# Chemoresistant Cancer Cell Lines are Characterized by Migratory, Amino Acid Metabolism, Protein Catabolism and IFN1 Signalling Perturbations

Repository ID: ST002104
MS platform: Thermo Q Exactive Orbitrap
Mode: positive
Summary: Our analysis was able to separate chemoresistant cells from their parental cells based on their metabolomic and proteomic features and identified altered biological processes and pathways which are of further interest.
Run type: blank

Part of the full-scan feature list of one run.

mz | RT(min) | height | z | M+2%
559.8559 | 16.02 | 1.5e6 | - | -
800.8114 | 16.04 | 2.8e7 | - | -
486.8656 | 16.04 | 2.1e7 | - | -
946.7936 | 16.04 | 1.2e7 | - | -
592.8332 | 16.04 | 6.3e6 | - | -
128.9629 | 16.04 | 3.8e6 | - | -
1242.7074 | 16.04 | 3.3e6 | 1 | -
948.7715 | 16.04 | 2.7e6 | - | -
297.9215 | 16.04 | 2.4e6 | - | -
88.9789 | 16.04 | 1.6e6 | - | -
252.9282 | 16.05 | 2.2e7 | - | -
676.8104 | 16.05 | 7.5e6 | - | -
105.0425 | 16.05 | 5.2e6 | - | -
614.8101 | 16.05 | 4.4e6 | - | -
128.9364 | 16.05 | 2.6e6 | - | -
319.9034 | 16.05 | 2.5e6 | - | -
190.9540 | 16.07 | 1.6e6 | - | -
663.8473 | 16.08 | 5.2e6 | - | -
780.8061 | 16.08 | 2.0e6 | - | -
128.9926 | 16.08 | 1.5e6 | - | -
1063.7503 | 16.10 | 4.0e6 | - | -
717.3311 | 16.10 | 1.6e6 | - | -
236.9218 | 16.10 | 1.4e6 | - | -
128.9707 | 16.11 | 3.6e6 | - | -
128.9378 | 16.11 | 3.0e6 | - | -
658.7733 | 16.11 | 2.0e6 | - | -
915.7943 | 16.13 | 5.3e6 | - | -
1178.7335 | 16.13 | 3.7e6 | - | -
442.9009 | 16.14 | 1.7e7 | - | -
130.9578 | 16.14 | 3.5e6 | - | -
928.7579 | 16.14 | 2.3e6 | - | -
843.3035 | 16.14 | 2.1e6 | - | -
980.2681 | 16.16 | 1.5e6 | - | -
1222.7186 | 16.16 | 1.4e6 | - | -
234.9177 | 16.17 | 1.1e8 | - | -
275.9137 | 16.17 | 2.3e6 | - | -
823.7958 | 16.17 | 1.5e6 | - | -
655.8327 | 16.17 | 1.4e6 | - | -
875.7761 | 16.17 | 1.3e6 | - | -
88.9789 | 16.19 | 1.5e6 | - | -
424.8639 | 16.20 | 1.7e7 | - | -
147.9981 | 16.20 | 2.0e6 | - | -
446.8454 | 16.22 | 1.9e7 | - | -
208.9385 | 16.22 | 5.4e6 | - | -
530.8282 | 16.22 | 4.5e6 | - | -
128.9635 | 16.22 | 3.3e6 | - | -
695.8504 | 16.22 | 3.1e6 | - | -
863.8145 | 16.22 | 2.0e6 | - | -
804.7559 | 16.22 | 1.6e6 | - | -
570.8470 | 16.23 | 1.7e7 | - | -
632.8470 | 16.25 | 2.9e7 | - | -
1030.7771 | 16.25 | 1.3e7 | - | -
128.9435 | 16.25 | 3.2e6 | - | -
128.9151 | 16.25 | 1.4e6 | - | -
907.7786 | 16.25 | 1.4e6 | - | -
1022.2600 | 16.25 | 1.4e6 | - | -
1054.7619 | 16.25 | 1.3e6 | - | -
1083.7590 | 16.28 | 2.6e6 | - | -
1231.7155 | 16.28 | 2.6e6 | - | -
528.8884 | 16.28 | 2.5e6 | - | -
128.9344 | 16.28 | 1.8e6 | - | -
477.3317 | 16.29 | 1.3e6 | - | -
144.9936 | 16.29 | 1.3e6 | - | -
1137.7455 | 16.34 | 2.8e6 | - | -
403.8858 | 16.34 | 1.8e6 | - | -
88.9789 | 16.34 | 1.3e6 | - | -
718.8334 | 16.35 | 1.4e6 | - | -
1148.2321 | 16.35 | 1.3e6 | - | -
128.9574 | 16.37 | 5.6e6 | - | -
381.9039 | 16.37 | 2.7e6 | - | -
86.5366 | 16.37 | 1.3e6 | - | -
1179.2310 | 16.38 | 1.7e6 | - | -
373.7341 | 16.38 | 1.3e6 | - | -
128.9733 | 16.40 | 2.5e6 | - | -
144.9930 | 16.40 | 1.5e6 | - | -
276.9146 | 16.42 | 1.4e6 | - | -
759.8227 | 16.45 | 1.5e6 | - | -
382.9047 | 16.46 | 1.6e6 | - | -
1221.2232 | 16.48 | 1.5e6 | - | -
128.9924 | 16.49 | 1.5e6 | - | -
1095.7512 | 16.55 | 1.3e6 | - | -
146.1652 | 16.58 | 3.0e6 | - | -
128.9380 | 16.58 | 2.0e6 | - | -
144.9977 | 16.58 | 1.3e6 | - | -
476.3288 | 16.60 | 6.9e6 | - | -
128.9434 | 16.60 | 2.5e6 | - | -
128.9147 | 16.63 | 1.4e6 | - | -
362.7427 | 16.66 | 3.1e6 | - | -
128.9725 | 16.69 | 2.8e6 | - | -
128.9625 | 16.69 | 2.7e6 | - | -
128.9397 | 16.69 | 2.2e6 | - | -
145.0048 | 16.69 | 1.5e6 | - | -
128.9348 | 16.70 | 1.7e6 | - | -
128.9436 | 16.72 | 2.6e6 | - | -
128.9665 | 16.78 | 1.6e6 | - | -
128.9636 | 16.79 | 2.2e6 | - | -
362.2412 | 16.82 | 6.4e6 | - | -
234.0770 | 16.82 | 3.2e6 | - | -
395.2152 | 16.87 | 1.9e6 | - | -
351.2502 | 16.91 | 2.3e7 | 2 | -
128.9457 | 16.96 | 1.7e6 | - | -
352.2531 | 16.99 | 2.4e6 | 2 | -
144.9636 | 17.05 | 1.4e6 | - | -
128.9400 | 17.08 | 1.3e6 | - | -
145.0012 | 17.14 | 2.4e6 | - | -
144.9666 | 17.14 | 1.8e6 | - | -
233.9147 | 17.22 | 8.0e7 | - | -
192.8876 | 17.22 | 4.4e6 | - | -
144.9702 | 17.25 | 2.7e6 | - | -
147.9775 | 17.28 | 1.4e6 | - | -
144.9726 | 17.37 | 2.3e6 | - | -
283.8179 | 17.37 | 1.6e6 | - | -
235.9129 | 17.40 | 7.0e7 | - | -
322.8471 | 17.40 | 1.7e7 | - | -
237.9111 | 17.40 | 1.5e7 | 1 | -
411.7799 | 17.40 | 2.2e6 | - | -
328.8417 | 17.40 | 1.8e6 | - | -
325.8488 | 17.40 | 1.6e6 | - | -
112.0870 | 17.40 | 1.5e6 | - | -
236.9170 | 17.45 | 4.1e6 | - | -
324.8454 | 17.46 | 2.2e7 | - | -
415.7765 | 17.46 | 2.5e6 | - | -
145.9792 | 17.49 | 2.7e6 | - | -
146.9852 | 17.55 | 2.2e6 | - | -
145.0017 | 17.58 | 1.8e6 | - | -
242.8806 | 17.60 | 1.7e6 | - | -
244.8784 | 17.61 | 1.9e6 | - | -
326.8436 | 17.74 | 9.6e6 | - | -
162.9846 | 17.78 | 1.2e6 | - | -
144.9632 | 17.84 | 2.0e6 | - | -
145.0046 | 17.86 | 1.3e6 | - | -
413.7779 | 17.90 | 3.4e6 | - | -
144.9976 | 17.90 | 1.6e6 | - | -
121.9663 | 17.93 | 5.7e6 | - | -
470.3701 | 17.95 | 8.2e6 | - | -
194.8857 | 17.95 | 4.2e6 | - | -
331.2537 | 17.95 | 1.3e6 | - | -
144.9276 | 17.98 | 3.9e6 | - | -
144.9940 | 17.98 | 2.9e6 | - | -
228.1790 | 18.00 | 5.9e6 | - | -
144.9915 | 18.00 | 3.3e6 | - | -
94.9297 | 18.00 | 1.8e6 | - | -
146.9896 | 18.00 | 1.6e6 | - | -
680.5139 | 18.01 | 3.9e6 | - | -
323.8506 | 18.01 | 1.3e6 | - | -
145.0009 | 18.03 | 1.7e6 | - | -
106.0864 | 18.04 | 1.4e6 | - | -
453.3435 | 18.15 | 4.1e7 | 1 | -
471.3749 | 18.15 | 2.3e6 | - | -
144.9632 | 18.15 | 1.3e6 | - | -
696.5370 | 18.16 | 1.4e6 | - | -
144.9602 | 18.26 | 1.5e6 | - | -
145.0007 | 18.26 | 1.4e6 | - | -
160.9014 | 18.30 | 9.7e6 | - | -
216.8678 | 18.30 | 2.4e6 | - | -
298.8132 | 18.32 | 2.2e6 | - | -
162.8995 | 18.33 | 1.6e6 | - | -
96.9279 | 18.38 | 4.4e6 | - | -
359.7388 | 18.41 | 3.8e6 | - | -
144.9635 | 18.45 | 1.7e6 | - | -
138.9195 | 18.47 | 4.1e6 | - | -
316.7852 | 18.48 | 3.0e6 | - | -
678.6539 | 18.48 | 1.2e6 | - | -
440.7865 | 18.50 | 2.3e6 | - | -
176.8693 | 18.50 | 1.7e6 | - | -
180.8716 | 18.50 | 1.4e6 | - | -
360.2385 | 18.50 | 1.4e6 | - | -
96.9279 | 18.51 | 4.8e6 | - | -
540.7434 | 18.51 | 1.9e6 | - | -
360.8137 | 18.51 | 1.3e6 | - | -
476.7442 | 18.53 | 4.4e6 | 1 | 52
538.7449 | 18.53 | 4.1e6 | - | -
640.6989 | 18.53 | 2.7e6 | - | -
576.7003 | 18.53 | 1.4e6 | 1 | 61
176.8753 | 18.54 | 8.6e7 | 1 | 21
314.7871 | 18.54 | 7.8e6 | - | -
232.8417 | 18.54 | 7.7e6 | - | -
438.7881 | 18.54 | 5.3e6 | - | -
234.8397 | 18.54 | 2.4e6 | - | -
372.7515 | 18.54 | 1.3e6 | - | -
376.7875 | 18.56 | 8.1e6 | 1 | 37
638.7003 | 18.56 | 4.6e6 | - | -
414.7432 | 18.56 | 2.0e6 | - | -
238.8756 | 18.56 | 1.7e6 | - | -
838.6124 | 18.56 | 1.5e6 | - | -
276.8314 | 18.57 | 9.5e6 | - | -
338.8318 | 18.57 | 6.6e6 | - | -
492.3028 | 18.57 | 2.6e6 | - | -
738.6568 | 18.57 | 2.2e6 | - | -
96.9278 | 18.59 | 4.8e6 | - | -
278.8294 | 18.59 | 2.9e6 | - | -
740.6546 | 18.59 | 1.5e6 | - | -
370.7532 | 18.60 | 2.4e6 | - | -
676.6560 | 18.60 | 1.8e6 | 1 | -
491.2995 | 18.62 | 8.0e6 | - | -
340.8294 | 18.62 | 2.2e6 | - | -
250.0508 | 18.63 | 1.3e7 | 1 | -
359.2371 | 18.63 | 8.6e6 | - | -
265.1311 | 18.63 | 3.8e6 | - | -
411.1887 | 18.65 | 2.0e6 | - | -
